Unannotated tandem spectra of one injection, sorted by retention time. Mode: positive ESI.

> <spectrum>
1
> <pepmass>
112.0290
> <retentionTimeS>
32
81.0023(9.01%)
88.0070(7.10%)
93.0210(63.38%)
94.0233(6.83%)
98.0085(17.76%)
99.0212(26.51%)
112.0278(100.00%)

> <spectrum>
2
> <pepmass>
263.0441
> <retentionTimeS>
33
130.9997(13.92%)
131.0573(30.44%)
145.0170(11.60%)
171.0009(13.33%)
182.1193(15.65%)
200.1289(64.06%)
218.1351(17.68%)
228.1278(30.15%)
246.1328(100.00%)
263.0436(25.81%)

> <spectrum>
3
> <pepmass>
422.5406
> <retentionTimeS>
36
131.0019(41.04%)
167.0222(45.53%)
185.0329(32.84%)
227.2004(25.37%)
228.0098(26.86%)
263.0191(27.61%)
292.9914(25.37%)
313.9415(25.37%)
377.0221(100.00%)
397.0363(37.30%)

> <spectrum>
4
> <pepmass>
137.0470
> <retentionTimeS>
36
110.0351(6.19%)
113.0383(15.47%)
119.0342(5.50%)
123.0689(8.59%)
137.0455(100.00%)

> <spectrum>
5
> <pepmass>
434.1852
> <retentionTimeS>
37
169.0997(15.23%)
172.9776(8.31%)
183.1097(8.86%)
198.8554(9.14%)
241.0235(8.86%)
241.1926(10.25%)
291.0066(9.69%)
345.9977(9.14%)
416.1808(8.59%)
434.1914(100.00%)

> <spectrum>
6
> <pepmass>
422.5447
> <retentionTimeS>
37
126.0018(34.25%)
131.0006(54.79%)
167.0229(100.00%)
225.1360(34.25%)
228.8801(43.85%)
336.9864(42.46%)
376.6769(41.09%)
379.0476(38.35%)
412.9605(35.62%)
415.9807(38.35%)

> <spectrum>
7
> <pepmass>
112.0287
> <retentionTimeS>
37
75.0432(6.07%)
84.0170(16.88%)
84.0846(6.07%)
90.0163(34.84%)
93.0194(91.55%)
99.0192(41.43%)
100.0182(6.60%)
102.9578(6.07%)
103.0224(6.86%)
112.0285(100.00%)

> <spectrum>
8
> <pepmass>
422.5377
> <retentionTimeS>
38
131.0021(44.58%)
151.0148(57.81%)
167.0213(100.00%)
167.9466(42.16%)
177.9965(54.20%)
178.9626(44.58%)
227.0409(42.16%)
250.0907(40.97%)
324.9000(42.16%)
377.0199(59.03%)

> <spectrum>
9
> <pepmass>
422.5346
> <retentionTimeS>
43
131.0009(100.00%)
133.1029(22.03%)
167.0206(70.36%)
218.0824(21.19%)
223.0475(21.19%)
232.0314(24.57%)
240.9195(22.88%)
319.9198(22.88%)
349.0171(21.19%)
377.0167(42.38%)

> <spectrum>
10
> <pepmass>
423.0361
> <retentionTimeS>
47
149.0132(20.10%)
188.0683(15.22%)
223.0454(16.31%)
247.9958(16.31%)
269.9433(17.93%)
272.9406(23.36%)
289.9447(20.10%)
311.9477(22.83%)
377.0152(100.00%)
383.9202(15.76%)

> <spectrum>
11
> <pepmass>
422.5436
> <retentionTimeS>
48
118.9990(26.98%)
149.0127(34.13%)
167.0246(67.48%)
235.0017(29.37%)
238.0937(34.91%)
348.7262(26.20%)
368.8975(27.78%)
377.0126(100.00%)
377.0457(49.19%)
395.9629(31.74%)

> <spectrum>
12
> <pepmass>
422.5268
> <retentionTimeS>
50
149.0127(100.00%)
189.9375(19.86%)
194.9902(19.86%)
215.9184(22.69%)
272.0202(21.28%)
302.9881(21.98%)
329.9394(20.57%)
376.4473(24.82%)
377.0203(91.50%)
397.0342(23.40%)

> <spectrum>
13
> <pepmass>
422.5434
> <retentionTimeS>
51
98.9807(25.20%)
131.0028(43.70%)
149.0108(82.96%)
167.0222(44.43%)
245.9390(29.64%)
248.9224(28.15%)
271.9253(25.20%)
274.9904(33.33%)
351.9542(28.88%)
377.0128(100.00%)

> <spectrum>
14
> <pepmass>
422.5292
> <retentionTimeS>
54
131.0025(74.76%)
149.0117(55.32%)
167.0231(66.99%)
212.9142(37.87%)
239.1635(36.89%)
287.9456(37.87%)
308.7157(37.87%)
345.9796(48.54%)
377.0150(100.00%)
386.0213(34.96%)

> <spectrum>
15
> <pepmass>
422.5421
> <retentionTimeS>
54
131.0011(94.92%)
167.0233(56.10%)
249.9496(30.62%)
281.1315(41.85%)
288.0029(30.62%)
290.9820(47.95%)
316.9523(32.64%)
377.0164(100.00%)
393.9743(45.92%)
397.0370(37.74%)

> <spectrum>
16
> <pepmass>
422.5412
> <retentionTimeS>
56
131.0000(100.00%)
149.0117(39.99%)
151.1159(24.00%)
285.9086(29.59%)
287.9492(24.00%)
296.9595(28.81%)
331.0833(24.00%)
376.9758(28.00%)
377.0128(57.62%)
390.0754(25.61%)

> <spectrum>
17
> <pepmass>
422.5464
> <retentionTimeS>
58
218.0431(54.88%)
267.9924(72.56%)
268.8978(72.56%)
282.9524(66.65%)
313.9108(80.37%)
348.3899(66.65%)
357.9562(56.88%)
377.0135(68.60%)
378.3895(100.00%)
386.0294(70.61%)

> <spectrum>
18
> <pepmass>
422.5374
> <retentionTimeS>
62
83.9108(33.89%)
112.9893(61.96%)
131.0037(47.12%)
149.0130(46.29%)
167.0244(38.01%)
223.0460(43.80%)
267.9437(38.84%)
376.0921(43.80%)
377.0212(100.00%)
386.0210(54.54%)

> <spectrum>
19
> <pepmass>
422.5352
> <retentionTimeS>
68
149.0122(56.10%)
150.0234(25.68%)
223.0426(29.05%)
247.9305(21.62%)
270.9582(21.62%)
278.8880(24.33%)
309.6615(22.97%)
376.8058(25.68%)
377.0131(100.00%)
397.0422(26.34%)

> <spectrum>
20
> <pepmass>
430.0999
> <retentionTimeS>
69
236.0279(8.25%)
239.0211(14.32%)
254.0300(16.27%)
282.0252(22.78%)
338.0534(100.00%)
339.0578(14.32%)
340.1081(8.46%)
348.3483(8.03%)
356.0646(12.15%)
394.9518(10.41%)

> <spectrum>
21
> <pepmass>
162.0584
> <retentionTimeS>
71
94.9695(50.57%)
98.9636(30.34%)
116.9743(24.72%)
134.0356(22.47%)
144.0456(100.00%)
145.0518(26.96%)
151.0428(29.20%)
153.9511(31.45%)

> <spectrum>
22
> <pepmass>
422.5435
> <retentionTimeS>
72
108.9898(23.30%)
130.9706(24.82%)
149.0135(100.00%)
167.0255(30.83%)
199.9794(20.30%)
310.9232(30.08%)
321.0276(23.30%)
351.9614(24.06%)
377.0186(63.92%)
385.3170(21.06%)

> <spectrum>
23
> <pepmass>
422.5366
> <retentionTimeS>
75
149.0114(100.00%)
167.0227(43.55%)
212.9992(41.58%)
293.9644(38.62%)
310.0048(29.71%)
320.3098(34.64%)
377.0165(86.13%)
378.0120(47.53%)
403.1531(33.67%)
405.2016(27.73%)

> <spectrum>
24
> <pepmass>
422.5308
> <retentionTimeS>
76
113.9879(32.62%)
131.0031(50.00%)
194.0933(54.35%)
225.9242(32.62%)
226.9188(52.20%)
278.9859(31.52%)
286.0394(36.96%)
374.9478(33.69%)
376.4128(40.21%)
377.0151(100.00%)

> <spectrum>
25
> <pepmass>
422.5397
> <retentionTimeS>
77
112.9864(31.54%)
130.9984(52.25%)
149.0121(56.74%)
151.0141(55.86%)
167.0244(80.18%)
251.0663(34.23%)
297.0422(27.03%)
317.9359(27.93%)
354.0159(30.64%)
377.0182(100.00%)

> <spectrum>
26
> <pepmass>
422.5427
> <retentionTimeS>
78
137.0161(67.43%)
149.0112(52.34%)
162.9697(40.70%)
245.9382(61.62%)
265.0298(39.53%)
285.9417(39.53%)
322.0357(38.38%)
377.0139(100.00%)
393.9621(62.79%)
397.0988(39.53%)

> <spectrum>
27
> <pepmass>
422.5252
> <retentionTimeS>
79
131.0092(12.61%)
167.0211(16.96%)
332.0806(12.61%)
332.9802(15.22%)
351.0644(16.09%)
356.1441(24.78%)
376.4466(17.82%)
376.6620(16.52%)
376.7089(21.30%)
377.0182(100.00%)

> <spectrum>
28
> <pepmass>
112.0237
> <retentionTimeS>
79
84.0162(45.93%)
86.9754(8.64%)
90.0181(10.91%)
93.0216(100.00%)
97.0212(7.73%)
99.0203(10.00%)
100.0226(19.55%)
100.8764(8.64%)
102.0213(20.46%)
107.9598(10.91%)

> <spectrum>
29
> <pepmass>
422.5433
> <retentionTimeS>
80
131.0030(47.63%)
149.0121(100.00%)
167.0234(21.98%)
247.0010(20.95%)
334.9292(17.27%)
337.9988(19.37%)
346.0017(18.85%)
366.9182(17.80%)
377.0197(92.14%)
413.9666(24.08%)

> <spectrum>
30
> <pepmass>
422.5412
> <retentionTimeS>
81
100.9925(57.57%)
149.0117(94.97%)
152.9907(32.32%)
167.0190(100.00%)
210.9196(30.30%)
226.1275(35.35%)
257.1193(37.38%)
295.0774(33.33%)
377.0195(71.73%)
386.0253(50.49%)

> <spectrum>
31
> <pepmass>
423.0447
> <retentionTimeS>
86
130.9834(21.64%)
131.0055(76.03%)
149.0124(30.42%)
167.8560(20.47%)
232.9634(22.22%)
245.9347(26.90%)
354.9435(25.73%)
376.7530(21.64%)
377.0182(100.00%)
386.0146(22.80%)

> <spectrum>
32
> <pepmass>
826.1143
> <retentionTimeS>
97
188.0741(39.01%)
205.0956(45.46%)
265.9464(11.73%)
331.9529(12.61%)
400.0001(8.21%)
415.9841(13.78%)
540.0012(14.37%)
622.0280(100.00%)
711.4899(12.02%)
722.4220(14.95%)

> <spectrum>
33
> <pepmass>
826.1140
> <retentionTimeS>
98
158.0954(7.17%)
188.0701(14.77%)
205.0983(21.31%)
206.1024(8.65%)
291.0230(8.23%)
400.0039(7.17%)
449.2315(7.39%)
616.3997(10.13%)
622.0229(100.00%)
623.0286(25.73%)

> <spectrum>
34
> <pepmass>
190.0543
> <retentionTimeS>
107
116.0487(10.44%)
128.0518(5.34%)
147.0634(4.22%)
149.9713(4.22%)
172.0347(5.71%)
173.0355(2.86%)
190.0505(100.00%)

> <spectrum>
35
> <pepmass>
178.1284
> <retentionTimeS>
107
98.9745(25.52%)
102.9644(16.78%)
116.9725(24.83%)
117.9382(13.43%)
118.9205(18.79%)
118.9435(15.44%)
119.0465(58.39%)
130.9984(10.74%)
149.0119(100.00%)
167.0244(65.78%)

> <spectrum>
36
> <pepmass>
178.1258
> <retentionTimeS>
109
74.9728(12.50%)
99.0804(20.24%)
119.0484(56.54%)
131.0024(44.64%)
135.9707(19.05%)
149.0134(100.00%)
150.0119(13.10%)
167.0227(47.02%)

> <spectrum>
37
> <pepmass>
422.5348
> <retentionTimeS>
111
107.0837(28.69%)
149.0124(30.22%)
176.9246(27.12%)
212.9185(31.01%)
246.9205(31.79%)
292.9590(24.80%)
355.2160(27.12%)
377.0112(100.00%)
378.0344(31.79%)
386.0231(34.89%)

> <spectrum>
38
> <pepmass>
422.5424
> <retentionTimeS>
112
149.0095(55.13%)
167.0266(48.66%)
227.1825(18.38%)
254.9184(19.46%)
272.9630(20.54%)
285.9553(18.92%)
311.0232(24.33%)
376.7614(20.54%)
377.0110(100.00%)
417.9808(18.92%)

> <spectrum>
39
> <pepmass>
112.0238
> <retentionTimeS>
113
75.0092(8.26%)
84.0164(16.25%)
84.0788(9.64%)
93.0214(100.00%)
99.0031(8.81%)
99.0204(18.74%)
100.9913(6.34%)
103.0211(9.09%)
106.0277(9.09%)

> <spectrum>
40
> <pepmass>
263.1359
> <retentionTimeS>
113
121.0323(4.30%)
131.0030(3.72%)
198.9243(3.72%)
204.0753(4.73%)
215.1280(4.44%)
227.0438(4.01%)
250.0734(5.44%)
261.0115(4.15%)
261.1321(100.00%)
263.1368(40.80%)

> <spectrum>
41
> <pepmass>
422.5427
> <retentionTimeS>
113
84.0497(44.70%)
131.0028(89.40%)
149.0112(100.00%)
167.0218(65.87%)
185.9534(44.70%)
328.8255(37.65%)
331.1552(42.36%)
333.0393(41.19%)
377.0110(75.29%)
411.9968(37.65%)

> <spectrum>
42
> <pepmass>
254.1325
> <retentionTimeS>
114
89.0588(58.84%)
103.0374(22.51%)
121.0890(48.34%)
131.0701(13.55%)
133.0889(18.42%)
147.0666(19.18%)
161.0466(11.51%)
195.1269(10.49%)
207.1241(43.73%)
239.1494(100.00%)

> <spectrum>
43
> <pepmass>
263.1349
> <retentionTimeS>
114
143.0885(3.21%)
161.0684(3.07%)
217.0856(3.91%)
246.0977(6.14%)
247.0260(3.07%)
261.0619(3.35%)
261.1317(100.00%)

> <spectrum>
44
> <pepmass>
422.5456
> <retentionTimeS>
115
125.9898(42.11%)
131.0009(96.04%)
149.0110(90.77%)
167.0270(44.73%)
245.9338(50.00%)
248.9256(42.11%)
250.9193(47.36%)
310.2173(42.11%)
337.2232(42.11%)
377.0232(100.00%)

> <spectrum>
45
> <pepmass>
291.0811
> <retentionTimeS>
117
84.0803(8.85%)
122.0580(8.56%)
128.0455(8.26%)
156.0291(7.97%)
169.0255(11.21%)
179.0086(8.56%)
227.1974(8.26%)
248.0857(7.97%)
253.1497(12.68%)
289.0924(100.00%)

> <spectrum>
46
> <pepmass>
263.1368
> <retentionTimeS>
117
261.1315(100.00%)
263.1375(32.32%)

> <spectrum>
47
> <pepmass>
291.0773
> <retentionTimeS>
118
124.0818(9.12%)
151.0389(9.40%)
169.9234(9.12%)
177.0393(16.24%)
179.0037(8.83%)
200.2236(11.40%)
254.1699(9.97%)
256.9560(9.97%)
268.9683(14.53%)
289.0890(100.00%)

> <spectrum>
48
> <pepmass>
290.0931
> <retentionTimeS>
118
137.0590(37.37%)
177.0409(43.96%)
183.0650(28.58%)
195.0526(29.67%)
198.0006(35.17%)
227.1958(29.67%)
231.0822(50.56%)
255.0887(31.86%)
285.2208(37.37%)
290.0903(100.00%)

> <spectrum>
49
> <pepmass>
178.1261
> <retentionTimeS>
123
119.0476(82.42%)
122.0960(33.79%)
131.0008(58.13%)
137.0172(25.68%)
149.0144(100.00%)
159.9670(40.56%)
167.0246(98.69%)
168.9141(22.98%)
169.0028(28.38%)
172.9536(27.02%)

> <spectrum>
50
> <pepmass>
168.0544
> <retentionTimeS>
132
84.9613(11.79%)
89.0589(6.33%)
126.0402(7.86%)
139.0534(15.94%)
145.0356(7.21%)
147.0324(8.29%)
148.0396(7.64%)
155.0463(6.77%)
163.0296(9.83%)
168.0542(100.00%)

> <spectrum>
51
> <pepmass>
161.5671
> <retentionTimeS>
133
92.0221(15.13%)
113.0344(32.11%)
117.0149(11.81%)
119.0006(12.18%)
126.0442(100.00%)
135.0480(24.73%)
139.0517(48.70%)
139.1812(14.39%)
145.0153(11.07%)
148.0544(53.13%)

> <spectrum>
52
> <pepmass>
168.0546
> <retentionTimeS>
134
84.9614(15.59%)
88.9479(9.81%)
113.0349(6.65%)
126.0454(20.14%)
139.0532(20.31%)
140.0568(5.43%)
147.0400(5.43%)
151.0313(4.73%)
164.9816(5.60%)
168.0556(100.00%)

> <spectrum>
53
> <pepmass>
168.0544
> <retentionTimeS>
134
102.9675(3.38%)
125.0222(3.51%)
126.0400(4.99%)
126.9753(5.94%)
135.0467(3.91%)
139.0536(14.71%)
148.0584(9.31%)
151.0974(4.32%)
163.0348(3.91%)
168.0561(100.00%)

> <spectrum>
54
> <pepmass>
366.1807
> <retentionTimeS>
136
146.1058(5.25%)
263.0743(8.15%)
277.0921(5.80%)
310.1337(5.25%)
335.9305(5.98%)
340.2120(5.98%)
347.1677(100.00%)
348.1697(22.99%)
348.2531(9.42%)
366.1840(26.09%)

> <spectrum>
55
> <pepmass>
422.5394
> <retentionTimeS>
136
126.1430(38.94%)
149.0135(100.00%)
167.0213(72.56%)
183.9714(30.98%)
247.9347(55.76%)
347.1825(30.08%)
377.0228(35.40%)
386.0068(30.98%)
415.9724(39.82%)
420.1652(39.82%)

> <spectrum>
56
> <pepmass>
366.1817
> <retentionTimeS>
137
162.9848(7.53%)
178.9056(8.94%)
188.1061(7.53%)
205.9729(8.23%)
231.1213(10.82%)
251.1434(10.35%)
273.0793(7.06%)
347.1677(100.00%)
348.1706(12.47%)
366.1779(37.63%)

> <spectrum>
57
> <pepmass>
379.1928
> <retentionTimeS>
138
170.9753(9.41%)
177.1313(10.00%)
208.9701(10.00%)
250.9116(10.88%)
312.9953(10.88%)
325.6879(10.88%)
349.9396(9.70%)
361.1478(34.42%)
377.1409(33.52%)
379.1940(100.00%)

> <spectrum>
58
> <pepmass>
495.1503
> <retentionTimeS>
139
135.0169(13.54%)
192.0778(10.77%)
214.1517(10.16%)
299.1843(12.00%)
308.0034(10.46%)
320.9639(10.77%)
386.0392(12.61%)
418.0804(15.08%)
420.1734(10.46%)
495.1434(100.00%)

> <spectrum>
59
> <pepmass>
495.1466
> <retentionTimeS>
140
151.0389(9.92%)
239.0802(10.19%)
275.9335(10.19%)
295.1198(9.11%)
317.0654(9.11%)
348.1339(9.11%)
375.1978(13.67%)
463.8602(13.13%)
493.2246(11.53%)
495.1505(100.00%)

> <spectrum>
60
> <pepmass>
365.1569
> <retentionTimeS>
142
305.1572(6.41%)
363.1633(100.00%)
365.1574(62.99%)

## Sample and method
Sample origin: Homo sapiens
Mass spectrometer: maXis impact HD
Study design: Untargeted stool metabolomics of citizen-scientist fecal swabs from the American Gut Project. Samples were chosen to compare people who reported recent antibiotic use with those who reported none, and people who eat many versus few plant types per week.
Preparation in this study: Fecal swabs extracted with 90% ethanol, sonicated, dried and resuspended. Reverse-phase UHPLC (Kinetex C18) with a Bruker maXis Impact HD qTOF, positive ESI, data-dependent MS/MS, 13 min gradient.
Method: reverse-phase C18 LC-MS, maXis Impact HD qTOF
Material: stool (fecal swab)
Extract: 90% ethanol-water
Study: American Gut Phase 1 - Metabolomics
